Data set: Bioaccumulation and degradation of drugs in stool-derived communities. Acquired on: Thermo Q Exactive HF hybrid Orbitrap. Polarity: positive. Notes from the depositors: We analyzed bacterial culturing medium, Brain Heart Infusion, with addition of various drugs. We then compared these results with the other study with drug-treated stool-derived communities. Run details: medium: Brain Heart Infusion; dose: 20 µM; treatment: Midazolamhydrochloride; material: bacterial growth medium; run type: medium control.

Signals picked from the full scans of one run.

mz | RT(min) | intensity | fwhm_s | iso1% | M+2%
160.0970 | 1.29 | 3.5e5 | 8 | - | -
159.0765 | 1.29 | 3.4e5 | 10 | - | -
90.0553 | 1.30 | 2.4e6 | 9 | - | -
241.1547 | 1.30 | 2.3e6 | 9 | 17 | -
195.1129 | 1.30 | 1.3e6 | 7 | - | -
344.0539 | 1.30 | 4.6e5 | 5 | - | -
223.1441 | 1.31 | 1.8e6 | 11 | 16 | -
446.1957 | 1.31 | 1.4e6 | 14 | - | -
343.2061 | 1.31 | 7.8e5 | 12 | - | -
144.0656 | 1.31 | 5.8e5 | 8 | - | -
168.0478 | 1.31 | 4.1e5 | 7 | - | -
167.0638 | 1.31 | 3.5e5 | 7 | - | -
468.1778 | 1.32 | 3.4e5 | 16 | - | -
124.0951 | 1.32 | 1.9e6 | 3 | - | -
184.0969 | 1.32 | 6.6e5 | 9 | - | -
218.9037 | 1.32 | 3.6e5 | 5 | - | -
170.1540 | 1.32 | 3.5e5 | 14 | - | -
74.0969 | 1.33 | 4.4e6 | 4 | - | -
60.0449 | 1.33 | 2.7e6 | 7 | - | -
228.0849 | 1.33 | 3.7e5 | 11 | - | -
159.0916 | 1.34 | 5.1e5 | 8 | - | -
102.0553 | 1.34 | 4.2e5 | 15 | - | -
338.1688 | 1.34 | 4.5e5 | 9 | - | -
288.1958 | 1.34 | 3.4e5 | 7 | - | -
316.1867 | 1.35 | 1.4e6 | 14 | - | -
125.1074 | 1.36 | 8.7e5 | 7 | - | -
251.1026 | 1.36 | 7.3e5 | 8 | - | -
180.0880 | 1.36 | 5.2e5 | 9 | - | -
252.1092 | 1.36 | 4.2e6 | 8 | 12 | -
125.0711 | 1.36 | 3.4e6 | 4 | - | -
201.1023 | 1.36 | 1.9e6 | 10 | - | -
169.1335 | 1.36 | 7.7e5 | 8 | - | -
249.0844 | 1.36 | 7.7e5 | 5 | - | -
172.0968 | 1.36 | 6.4e5 | 17 | - | -
143.0815 | 1.36 | 4.4e5 | 9 | - | -
74.0969 | 1.37 | 4.3e6 | 4 | - | -
161.0921 | 1.37 | 2.9e6 | 6 | - | -
201.1234 | 1.37 | 1.8e6 | 9 | - | -
190.1074 | 1.37 | 1.7e6 | 9 | 13 | -
255.1339 | 1.37 | 5.1e5 | 8 | - | -
72.0813 | 1.38 | 2.1e6 | 28 | - | -
397.2446 | 1.38 | 9.3e5 | 8 | 19 | -
286.1761 | 1.38 | 4.2e5 | 13 | - | -
197.0921 | 1.38 | 1.2e6 | 6 | - | -
449.2371 | 1.38 | 1.1e6 | 8 | 27 | -
136.0618 | 1.38 | 8.9e5 | 8 | - | -
115.0868 | 1.38 | 7.8e5 | 6 | - | -
507.1174 | 1.38 | 6.9e5 | 4 | 25 | -
322.0484 | 1.39 | 1.5e6 | 6 | 13 | -
492.1176 | 1.39 | 1.0e6 | 4 | 26 | -
384.3473 | 1.39 | 6.3e5 | 46 | - | -
253.1911 | 1.39 | 4.9e5 | 9 | - | -
273.1597 | 1.39 | 4.2e5 | 13 | - | -
142.0975 | 1.40 | 8.1e5 | 8 | - | -
430.2666 | 1.40 | 6.1e5 | 9 | 24 | -
235.0881 | 1.40 | 6.1e5 | 7 | - | -
257.1133 | 1.40 | 5.3e5 | 8 | - | -
222.0873 | 1.40 | 5.1e5 | 10 | - | -
263.1503 | 1.40 | 5.1e5 | 17 | - | -
127.0614 | 1.40 | 4.6e5 | 2 | - | -
453.2707 | 1.40 | 3.8e5 | 11 | - | -
126.0744 | 1.40 | 3.2e5 | 17 | - | -
435.2214 | 1.40 | 1.4e6 | 9 | 25 | -
246.1124 | 1.41 | 1.4e6 | 9 | 15 | -
250.0588 | 1.41 | 7.1e5 | 7 | - | -
390.2022 | 1.41 | 4.7e5 | 10 | - | -
414.2431 | 1.41 | 4.5e5 | 9 | - | -
232.1189 | 1.41 | 3.9e5 | 19 | - | -
445.1809 | 1.41 | 3.8e5 | 5 | - | -
316.1292 | 1.42 | 1.5e6 | 7 | 17 | -
193.1336 | 1.42 | 9.0e5 | 12 | - | -
212.0934 | 1.42 | 6.2e5 | 8 | - | -
299.0324 | 1.42 | 4.4e5 | 8 | - | -
203.1026 | 1.42 | 3.4e5 | 9 | - | -
254.1025 | 1.42 | 3.3e5 | 5 | - | -
60.0449 | 1.42 | 2.8e6 | 3 | 5 | -
110.0351 | 1.43 | 1.0e6 | 7 | - | -
125.0713 | 1.44 | 4.2e6 | 2 | - | -
413.2395 | 1.44 | 1.9e6 | 11 | - | -
128.0819 | 1.45 | 2.8e6 | 7 | 8 | -
84.0812 | 1.45 | 1.8e6 | 45 | - | -
215.1024 | 1.45 | 1.5e6 | 15 | - | -
248.1026 | 1.45 | 1.1e6 | 9 | 20 | -
213.1003 | 1.45 | 8.2e5 | 7 | - | -
125.0711 | 1.45 | 4.4e6 | 9 | - | -
127.0615 | 1.45 | 7.5e5 | 5 | - | -
218.1023 | 1.47 | 4.3e6 | 5 | 10 | -
312.0277 | 1.47 | 9.9e5 | 8 | - | -
186.0760 | 1.47 | 5.9e5 | 14 | - | -
240.0843 | 1.47 | 4.8e5 | 5 | - | -
417.1415 | 1.47 | 3.3e5 | 5 | - | -
225.1597 | 1.47 | 1.1e6 | 12 | 16 | -
572.3078 | 1.47 | 6.6e5 | 12 | - | -
307.1499 | 1.47 | 6.0e5 | 11 | - | -
60.0449 | 1.48 | 3.1e6 | 4 | - | -
178.0975 | 1.48 | 1.3e6 | 10 | - | -
222.0198 | 1.48 | 8.4e5 | 8 | - | -
395.1595 | 1.48 | 5.9e5 | 5 | - | -
312.1342 | 1.49 | 2.1e6 | 11 | 14 | -
206.0458 | 1.49 | 1.7e6 | 8 | - | -
200.0918 | 1.49 | 1.3e6 | 14 | 10 | -
454.2300 | 1.49 | 3.5e5 | 4 | - | -
267.0774 | 1.49 | 1.1e6 | 11 | 18 | -
244.1181 | 1.49 | 3.6e5 | 10 | - | -
127.0391 | 1.51 | 1.1e6 | 10 | - | -
181.0607 | 1.51 | 1.1e6 | 7 | - | -
202.1801 | 1.51 | 3.8e5 | 20 | - | -
105.0701 | 1.51 | 3.3e6 | 2 | - | -
198.0874 | 1.51 | 6.2e5 | 8 | - | -
181.0971 | 1.52 | 1.3e6 | 9 | - | -
558.2921 | 1.52 | 4.0e5 | 10 | - | -
267.1452 | 1.53 | 2.6e6 | 10 | 14 | -
118.1228 | 1.53 | 1.8e6 | 7 | - | -
171.1492 | 1.53 | 9.8e5 | 64 | - | -
218.0846 | 1.53 | 7.8e5 | 10 | - | -
150.0914 | 1.53 | 7.2e5 | 16 | - | -
287.1635 | 1.53 | 7.1e5 | 5 | - | -
154.0499 | 1.53 | 4.1e5 | 5 | - | -
104.1073 | 1.53 | 4.0e6 | 7 | 6 | -
154.0863 | 1.53 | 2.7e6 | 9 | 8 | -
290.1533 | 1.53 | 1.6e6 | 7 | 16 | -
142.1227 | 1.53 | 1.2e6 | 12 | - | -
89.1158 | 1.53 | 9.0e5 | 8 | - | -
229.1222 | 1.53 | 7.9e5 | 6 | - | -
338.3417 | 1.53 | 4.8e5 | 55 | - | -
61.2732 | 1.53 | 3.7e5 | 8 | - | -
167.1008 | 1.53 | 3.4e5 | 5 | - | -
130.0864 | 1.54 | 3.4e6 | 9 | 8 | -
94.0654 | 1.55 | 2.6e6 | 2 | - | -
145.0760 | 1.55 | 1.5e6 | 6 | - | -
332.2002 | 1.55 | 8.8e5 | 5 | 20 | -
426.1904 | 1.55 | 7.8e5 | 6 | - | -
134.0965 | 1.55 | 4.5e5 | 7 | - | -
433.1751 | 1.55 | 3.6e5 | 7 | - | -
74.0970 | 1.55 | 3.5e6 | 2 | - | -
191.0485 | 1.55 | 2.9e6 | 6 | 7 | -
366.1847 | 1.55 | 9.0e5 | 4 | 19 | -
305.1528 | 1.55 | 5.8e5 | 4 | - | -
71.0860 | 1.55 | 4.1e5 | 7 | - | -
154.0975 | 1.56 | 1.8e6 | 6 | - | -
230.0482 | 1.56 | 1.5e6 | 6 | 11 | -
235.1077 | 1.56 | 3.5e5 | 7 | - | -
269.1608 | 1.56 | 3.3e5 | 5 | - | -
98.0967 | 1.57 | 1.4e6 | 7 | - | -
101.1076 | 1.57 | 1.2e6 | 5 | - | -
225.1233 | 1.57 | 8.8e5 | 25 | - | -
130.1227 | 1.57 | 8.4e5 | 7 | - | -
239.1754 | 1.57 | 6.7e5 | 13 | - | -
224.9957 | 1.57 | 3.9e5 | 9 | - | -
121.0762 | 1.58 | 2.0e6 | 5 | - | -
237.1597 | 1.58 | 1.6e6 | 9 | - | -
144.1019 | 1.58 | 8.9e5 | 11 | - | -
138.0914 | 1.58 | 8.4e5 | 7 | - | -
230.1399 | 1.58 | 6.2e5 | 26 | - | -
273.1234 | 1.58 | 4.9e5 | 5 | - | -
194.0813 | 1.58 | 4.1e5 | 9 | - | -
319.1183 | 1.58 | 4.5e6 | 4 | 12 | 6
94.0655 | 1.58 | 4.1e6 | 4 | 7 | -
256.1179 | 1.58 | 3.5e5 | 23 | - | -
202.1438 | 1.58 | 3.4e5 | 11 | - | -
174.0761 | 1.58 | 3.4e5 | 14 | - | -
211.1077 | 1.59 | 1.8e6 | 4 | 12 | 13
380.1498 | 1.59 | 1.5e6 | 3 | 23 | -
361.1732 | 1.59 | 6.3e5 | 3 | - | -
81.0174 | 1.60 | 1.6e6 | 10 | - | -
110.0796 | 1.60 | 1.1e6 | 7 | - | -
136.0926 | 1.60 | 9.7e5 | 1 | - | -
185.0921 | 1.60 | 5.5e5 | 7 | - | -
457.2657 | 1.60 | 4.5e5 | 11 | - | -
215.9954 | 1.60 | 4.1e5 | 5 | - | -
148.0968 | 1.60 | 3.3e6 | 10 | 7 | -
60.0449 | 1.60 | 3.2e6 | 5 | - | -
259.1440 | 1.60 | 8.2e5 | 12 | - | -
373.2446 | 1.60 | 6.9e5 | 5 | - | -
202.1226 | 1.60 | 6.7e5 | 66 | - | -
228.1342 | 1.60 | 5.9e5 | 8 | - | -
250.1286 | 1.60 | 4.4e5 | 8 | - | -
316.1497 | 1.60 | 4.0e5 | 9 | - | -
350.1691 | 1.60 | 3.8e5 | 9 | - | -
141.1023 | 1.61 | 2.7e6 | 7 | 10 | -
463.2413 | 1.61 | 2.1e6 | 4 | - | -
195.1492 | 1.61 | 1.5e6 | 9 | - | -
570.3135 | 1.61 | 1.4e6 | 4 | 29 | -
197.1285 | 1.61 | 1.4e6 | 7 | - | -
338.0797 | 1.61 | 1.2e6 | 7 | 12 | -
209.1284 | 1.61 | 1.1e6 | 8 | - | -
257.1283 | 1.61 | 9.9e5 | 8 | - | -
271.1659 | 1.61 | 8.3e5 | 13 | - | -
374.1744 | 1.61 | 8.2e5 | 6 | - | -
623.3400 | 1.61 | 8.2e5 | 7 | 36 | -
417.0956 | 1.61 | 7.5e5 | 4 | - | -
204.0867 | 1.61 | 5.8e5 | 9 | - | -
439.2552 | 1.61 | 5.8e5 | 9 | - | -
645.3215 | 1.61 | 4.2e5 | 4 | - | -
432.1079 | 1.61 | 4.1e5 | 3 | - | -
236.1644 | 1.61 | 3.8e5 | 4 | - | -
592.2950 | 1.61 | 3.4e5 | 6 | - | -
140.0819 | 1.62 | 1.9e6 | 6 | - | -
232.1446 | 1.62 | 8.9e5 | 7 | - | -
343.0586 | 1.62 | 8.0e5 | 7 | - | -
88.0761 | 1.62 | 5.5e5 | 19 | - | -
89.0601 | 1.62 | 5.4e5 | 46 | - | -
345.2132 | 1.62 | 5.0e5 | 5 | - | -
288.1917 | 1.62 | 4.8e5 | 6 | - | -
149.0234 | 1.62 | 4.6e5 | 9 | - | -
315.1452 | 1.62 | 1.4e6 | 6 | - | -
154.1057 | 1.62 | 6.4e5 | 7 | - | -
539.1798 | 1.62 | 5.9e5 | 5 | - | -
364.2231 | 1.62 | 5.8e5 | 4 | - | -
383.1675 | 1.62 | 3.7e5 | 5 | - | -
331.2242 | 1.62 | 3.3e5 | 5 | - | -
507.2430 | 1.63 | 1.4e6 | 4 | 21 | -
284.1605 | 1.63 | 1.0e6 | 5 | - | -
60.7828 | 1.63 | 6.9e5 | 5 | - | -
136.5074 | 1.63 | 6.8e5 | 3 | - | -
287.0696 | 1.63 | 6.4e5 | 4 | - | -
135.6183 | 1.63 | 6.1e5 | 3 | - | -
384.0853 | 1.63 | 6.0e5 | 5 | - | -
464.2441 | 1.63 | 5.9e5 | 4 | - | -
244.1310 | 1.63 | 4.7e5 | 3 | - | -
60.7838 | 1.63 | 4.7e5 | 5 | - | -
536.3079 | 1.63 | 4.3e5 | 7 | - | -
139.9634 | 1.63 | 4.0e5 | 13 | - | -
315.1703 | 1.63 | 3.6e5 | 4 | - | -
781.3063 | 1.63 | 3.6e5 | 3 | - | -
379.1064 | 1.63 | 3.4e5 | 7 | - | -
450.1990 | 1.63 | 3.3e5 | 4 | - | -
235.9866 | 1.64 | 8.1e5 | 4 | - | -
155.1179 | 1.64 | 7.2e5 | 8 | - | -
538.3234 | 1.64 | 4.8e5 | 5 | - | -
96.0447 | 1.64 | 3.7e5 | 20 | - | -
222.1125 | 1.64 | 4.2e6 | 7 | 14 | -
354.1344 | 1.64 | 3.0e6 | 4 | 12 | -
277.0133 | 1.64 | 1.0e6 | 5 | - | -
119.0354 | 1.64 | 9.6e5 | 6 | - | -
360.2130 | 1.64 | 6.6e5 | 8 | - | -
117.0660 | 1.64 | 5.0e5 | 5 | - | -
146.0965 | 1.64 | 3.6e5 | 7 | - | -
195.1129 | 1.65 | 2.1e6 | 5 | - | -
165.1023 | 1.65 | 1.3e6 | 11 | - | -
212.1281 | 1.65 | 1.2e6 | 11 | - | -
428.2143 | 1.65 | 1.1e6 | 3 | - | -
227.1501 | 1.65 | 1.1e6 | 6 | - | -
340.1691 | 1.65 | 8.8e5 | 3 | - | -
376.1867 | 1.65 | 7.5e5 | 4 | - | -
115.0868 | 1.65 | 7.0e5 | 5 | - | -
103.0546 | 1.65 | 6.0e5 | 4 | - | -
265.1173 | 1.65 | 5.2e5 | 8 | - | -
99.0556 | 1.65 | 4.8e5 | 4 | - | -
176.1071 | 1.65 | 4.0e5 | 5 | - | -
138.0622 | 1.65 | 3.7e5 | 5 | - | -
285.1810 | 1.65 | 3.3e5 | 9 | - | -
461.2066 | 1.65 | 3.3e5 | 4 | - | -
138.9954 | 1.66 | 1.8e6 | 29 | - | -
136.0341 | 1.66 | 1.4e6 | 2 | - | -
136.0922 | 1.66 | 1.2e6 | 2 | - | -
171.1128 | 1.66 | 7.8e5 | 7 | - | -
285.1441 | 1.66 | 6.8e5 | 4 | - | -
275.1602 | 1.66 | 6.6e5 | 9 | - | -
541.1228 | 1.66 | 6.6e5 | 2 | - | -
158.0925 | 1.66 | 6.0e5 | 4 | - | -
302.1711 | 1.66 | 5.2e5 | 8 | - | -
119.0687 | 1.66 | 3.9e5 | 11 | - | -
97.0764 | 1.66 | 3.1e6 | 5 | - | -
379.1725 | 1.66 | 2.3e6 | 3 | 23 | -
258.1351 | 1.66 | 1.7e6 | 2 | - | -
113.1075 | 1.66 | 1.0e6 | 7 | - | -
186.0874 | 1.67 | 4.4e6 | 5 | 7 | -
229.1183 | 1.67 | 2.3e6 | 7 | 13 | -
169.0608 | 1.67 | 1.8e6 | 5 | - | -
217.1184 | 1.67 | 1.2e6 | 5 | 13 | -
179.1179 | 1.67 | 1.2e6 | 8 | - | -
128.0820 | 1.67 | 1.1e6 | 4 | - | -
241.0619 | 1.67 | 1.0e6 | 3 | - | -
264.1377 | 1.67 | 9.8e5 | 4 | - | -
164.1363 | 1.67 | 7.1e5 | 63 | - | -
189.1134 | 1.67 | 6.5e5 | 6 | - | -
340.0228 | 1.67 | 5.9e5 | 4 | - | -
185.1284 | 1.67 | 5.6e5 | 6 | - | -
175.1191 | 1.67 | 5.0e5 | 7 | - | -
221.1284 | 1.67 | 4.4e5 | 7 | - | -
147.1130 | 1.67 | 3.7e5 | 5 | - | -
322.1256 | 1.67 | 3.7e5 | 3 | - | -
377.1004 | 1.67 | 3.3e5 | 2 | - | -
159.0278 | 1.68 | 4.4e6 | 4 | 4 | -
273.0844 | 1.68 | 4.1e6 | 3 | 10 | -
155.0816 | 1.68 | 2.9e6 | 5 | 9 | -
192.1595 | 1.68 | 1.1e6 | 6 | - | -
225.1598 | 1.68 | 9.2e5 | 6 | - | -
267.1703 | 1.68 | 8.8e5 | 6 | - | -
216.1019 | 1.68 | 6.6e5 | 3 | - | -
281.0333 | 1.68 | 6.3e5 | 4 | - | -
257.1497 | 1.68 | 6.2e5 | 6 | - | -
415.1975 | 1.68 | 5.8e5 | 5 | - | -
253.1549 | 1.68 | 5.3e5 | 6 | - | -
355.1182 | 1.68 | 4.3e5 | 2 | - | -
192.1019 | 1.68 | 3.7e5 | 4 | - | -
612.3506 | 1.68 | 3.4e5 | 3 | - | -
381.0494 | 1.68 | 3.4e5 | 3 | - | -
386.0281 | 1.68 | 3.3e5 | 2 | - | -
138.0429 | 1.68 | 2.7e6 | 4 | - | -
213.1234 | 1.68 | 1.6e6 | 7 | 20 | -
236.9706 | 1.68 | 1.3e6 | 3 | - | -
345.0018 | 1.68 | 1.3e6 | 4 | - | -
295.0664 | 1.68 | 1.2e6 | 2 | - | -
175.0017 | 1.68 | 9.4e5 | 3 | - | -
277.9971 | 1.68 | 7.3e5 | 3 | - | -
188.1645 | 1.68 | 5.8e5 | 5 | - | -
543.0663 | 1.68 | 3.9e5 | 2 | - | -
435.0350 | 1.68 | 3.7e5 | 2 | - | -
211.0901 | 1.68 | 3.4e5 | 6 | - | -
160.0969 | 1.68 | 3.3e5 | 2 | - | -
278.1136 | 1.69 | 3.2e6 | 5 | 20 | -
102.1029 | 1.69 | 2.8e6 | 4 | - | -
170.0812 | 1.69 | 1.7e6 | 4 | - | -
486.1767 | 1.69 | 1.2e6 | 2 | - | -
245.0769 | 1.69 | 1.1e6 | 4 | - | -
259.0791 | 1.69 | 8.0e5 | 2 | - | -
178.0728 | 1.69 | 3.9e5 | 4 | - | -
324.2283 | 1.69 | 3.7e5 | 5 | - | -
111.0555 | 1.70 | 3.0e6 | 19 | - | -
144.0808 | 1.70 | 2.4e6 | 3 | - | -
254.1234 | 1.70 | 2.2e6 | 3 | - | -
284.1395 | 1.70 | 2.2e6 | 6 | - | -
113.0348 | 1.70 | 2.1e6 | 4 | - | -
100.0760 | 1.70 | 1.9e6 | 9 | - | -
118.1228 | 1.70 | 1.8e6 | 6 | - | -
182.1037 | 1.70 | 1.3e6 | 4 | - | -
302.1136 | 1.70 | 1.1e6 | 3 | - | -
211.1441 | 1.70 | 1.0e6 | 12 | - | -
170.0925 | 1.70 | 9.7e5 | 4 | - | -
161.1074 | 1.70 | 8.2e5 | 3 | - | -
282.1547 | 1.70 | 8.0e5 | 3 | - | -
237.0969 | 1.70 | 7.6e5 | 3 | - | -
566.0927 | 1.70 | 6.4e5 | 2 | - | -
297.1457 | 1.70 | 6.0e5 | 2 | - | -
360.0912 | 1.70 | 5.5e5 | 4 | - | -
163.0602 | 1.70 | 5.5e5 | 4 | - | -
346.1874 | 1.70 | 5.4e5 | 6 | - | -
210.1350 | 1.70 | 5.1e5 | 3 | - | -
119.0163 | 1.70 | 4.4e5 | 3 | - | -
195.0988 | 1.70 | 3.9e5 | 3 | - | -
87.0921 | 1.70 | 3.6e5 | 4 | - | -
146.0713 | 1.70 | 3.1e6 | 5 | 11 | -
120.0558 | 1.70 | 3.1e6 | 4 | - | -
128.1071 | 1.70 | 3.0e6 | 5 | - | -
100.1124 | 1.70 | 2.0e6 | 6 | - | -
152.0706 | 1.70 | 5.5e5 | 4 | - | -
156.1383 | 1.70 | 4.8e5 | 8 | - | -
230.1289 | 1.70 | 4.7e5 | 4 | - | -
145.0607 | 1.70 | 4.7e5 | 3 | - | -
165.0790 | 1.70 | 3.7e5 | 3 | - | -
269.1014 | 1.71 | 4.9e6 | 5 | - | -
67.0264 | 1.71 | 3.8e6 | 5 | - | -
363.0499 | 1.71 | 1.9e6 | 6 | - | -
458.0621 | 1.71 | 1.1e6 | 3 | - | -
67.2761 | 1.71 | 6.2e5 | 5 | - | -
134.0713 | 1.71 | 3.6e5 | 4 | - | -
589.1197 | 1.72 | 1.5e6 | 4 | - | -
114.0857 | 1.72 | 1.3e6 | 4 | - | -
319.1615 | 1.72 | 8.1e5 | 3 | - | -
222.0849 | 1.72 | 4.2e5 | 4 | - | -
98.0716 | 1.72 | 3.6e5 | 16 | - | -
467.1997 | 1.72 | 1.1e6 | 3 | - | -
350.1557 | 1.72 | 9.2e5 | 3 | - | -
98.5124 | 1.73 | 2.6e6 | 18 | - | -
522.1032 | 1.73 | 2.0e6 | 4 | - | -
160.1081 | 1.73 | 1.8e6 | 5 | - | -
201.0871 | 1.73 | 1.6e6 | 3 | - | -
213.0869 | 1.73 | 1.2e6 | 3 | - | -
102.0915 | 1.73 | 8.3e5 | 3 | - | -
83.0608 | 1.74 | 4.7e6 | 5 | - | -
110.0203 | 1.74 | 4.1e6 | 16 | - | -
136.0756 | 1.74 | 1.2e6 | 3 | - | -
124.0758 | 1.74 | 7.7e5 | 5 | - | -
268.1174 | 1.74 | 3.5e6 | 5 | - | -
313.1619 | 1.74 | 1.2e6 | 3 | - | -
141.0005 | 1.74 | 9.3e5 | 31 | - | -
245.1284 | 1.74 | 8.1e5 | 7 | - | -
269.3379 | 1.74 | 7.1e5 | 5 | - | -
67.2771 | 1.74 | 5.0e5 | 4 | - | -
230.1442 | 1.75 | 3.6e6 | 3 | - | -
368.0290 | 1.75 | 2.7e6 | 7 | - | -
268.1261 | 1.75 | 1.5e6 | 3 | - | -
158.0271 | 1.75 | 1.4e6 | 25 | - | -
195.1606 | 1.75 | 1.3e6 | 3 | - | -
113.7236 | 1.75 | 1.0e6 | 2 | - | -
296.0326 | 1.75 | 1.0e6 | 3 | - | -
186.1238 | 1.75 | 9.6e5 | 4 | - | -
268.1799 | 1.75 | 9.5e5 | 5 | - | -
635.1613 | 1.75 | 7.5e5 | 2 | - | -
266.8784 | 1.75 | 6.3e5 | 5 | - | -
274.2742 | 1.75 | 5.7e5 | 7 | - | -
435.0821 | 1.76 | 1.8e6 | 3 | - | -
229.0972 | 1.76 | 1.3e6 | 7 | - | -
255.0174 | 1.76 | 1.1e6 | 4 | - | -
104.0696 | 1.76 | 1.1e6 | 8 | - | -
144.1132 | 1.76 | 6.3e5 | 7 | - | -
226.1691 | 1.76 | 5.7e5 | 2 | - | -
113.7259 | 1.76 | 2.3e6 | 3 | - | -
